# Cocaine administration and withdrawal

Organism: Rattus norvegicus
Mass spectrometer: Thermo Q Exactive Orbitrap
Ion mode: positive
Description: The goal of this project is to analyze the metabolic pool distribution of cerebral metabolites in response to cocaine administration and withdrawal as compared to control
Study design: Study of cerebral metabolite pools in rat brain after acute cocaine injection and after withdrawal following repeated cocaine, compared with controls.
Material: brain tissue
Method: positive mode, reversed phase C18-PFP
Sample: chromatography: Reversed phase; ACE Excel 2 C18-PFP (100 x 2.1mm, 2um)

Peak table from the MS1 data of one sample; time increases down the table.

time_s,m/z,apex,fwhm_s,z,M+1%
181,951.9,3.1e4,4,-,-
181,842.3,3.0e4,4,-,-
182,729.1,1.0e5,4,-,-
182,606.7,7.6e4,3,1,58
182,636.3,5.8e4,2,-,-
182,617.9,5.2e4,6,-,-
182,603.8,5.1e4,3,-,-
182,621.0,3.8e4,3,-,-
182,826.1,3.7e4,3,-,-
182,971.5,3.7e4,2,-,-
182,848.0,3.2e4,4,-,-
182,797.0,3.2e4,2,-,-
182,516.1,3.0e4,2,-,-
182,665.1,2.8e4,3,-,-
182,216.1,8.3e4,2,-,-
182,684.5,7.9e4,5,1,49
182,95.1,5.9e4,5,-,-
182,627.4,4.6e4,3,-,-
182,692.1,4.5e4,3,-,-
182,720.2,4.1e4,5,-,-
182,913.6,4.0e4,3,-,-
182,853.6,3.9e4,5,-,-
182,848.7,3.6e4,2,-,-
182,781.2,3.0e4,3,-,-
182,535.4,2.9e4,5,-,-
182,640.0,5.9e4,2,-,-
182,807.5,3.7e4,5,-,-
182,689.6,3.5e4,4,-,-
182,931.7,3.4e4,3,-,-
182,900.2,3.1e4,3,-,-
182,688.5,3.1e4,4,-,-
182,719.2,3.0e4,3,-,-
183,678.6,1.3e5,3,-,-
183,673.7,1.3e5,5,-,-
183,346.2,8.9e4,2,-,-
183,897.4,6.1e4,4,1,78
183,347.2,4.9e4,2,-,-
183,586.3,4.4e4,2,-,-
183,844.9,4.2e4,2,-,-
183,348.2,4.0e4,3,-,-
183,571.4,3.4e4,4,-,-
183,572.3,3.3e4,5,-,-
183,462.2,2.8e4,3,-,-
183,603.7,1.2e5,3,-,-
183,548.6,7.7e4,3,-,-
183,681.8,5.9e4,6,1,46
183,973.1,5.7e4,6,1,48
183,756.6,4.9e4,2,1,65
183,273.3,4.7e4,2,-,-
183,702.9,4.3e4,5,-,-
183,792.6,4.2e4,2,-,-
183,731.1,4.2e4,3,-,-
183,225.2,3.7e4,2,-,-
183,274.2,3.5e4,2,-,-
183,229.2,3.2e4,2,-,-
183,621.5,3.1e4,4,-,-
183,783.2,3.1e4,3,-,-
184,958.3,8.9e4,2,-,-
184,358.3,6.0e4,2,-,-
184,971.9,4.1e4,3,-,-
184,972.4,4.0e4,3,-,-
184,855.7,3.8e4,3,-,-
184,705.4,3.6e4,2,-,-
184,92.5,3.5e4,2,-,-
184,721.2,3.4e4,6,-,-
184,667.1,3.3e4,3,-,-
184,206.3,3.1e4,7,-,-
184,760.5,3.1e4,3,-,-
184,715.7,3.0e4,2,-,-
184,791.6,2.9e4,2,-,-
184,708.1,6.9e4,5,-,-
184,211.2,6.1e4,4,-,-
184,701.2,4.2e4,3,-,-
184,776.2,3.9e4,8,-,-
184,797.9,3.7e4,2,-,-
184,543.1,3.6e4,3,-,-
184,753.1,3.3e4,6,-,-
184,322.2,3.2e4,3,-,-
184,566.4,3.0e4,4,-,-
184,641.5,1.2e5,2,-,-
184,788.3,8.5e4,4,-,-
184,777.7,5.8e4,6,1,61
184,550.4,5.1e4,3,-,-
184,784.5,4.8e4,3,-,-
184,740.9,3.8e4,3,-,-
184,951.5,3.6e4,3,-,-
184,547.7,3.5e4,3,-,-
184,805.9,3.5e4,2,-,-
184,820.7,3.4e4,2,-,-
184,932.6,3.4e4,2,-,-
184,326.3,3.1e4,1,-,-
184,668.7,3.0e4,5,-,-
184,666.4,3.0e4,4,-,-
184,848.3,2.9e4,3,-,-
185,718.7,1.3e5,2,1,58
185,742.1,8.3e4,4,1,63
185,776.5,5.9e4,2,-,-
185,649.7,5.6e4,3,-,-
185,749.2,4.2e4,3,-,-
185,698.0,4.0e4,2,-,-
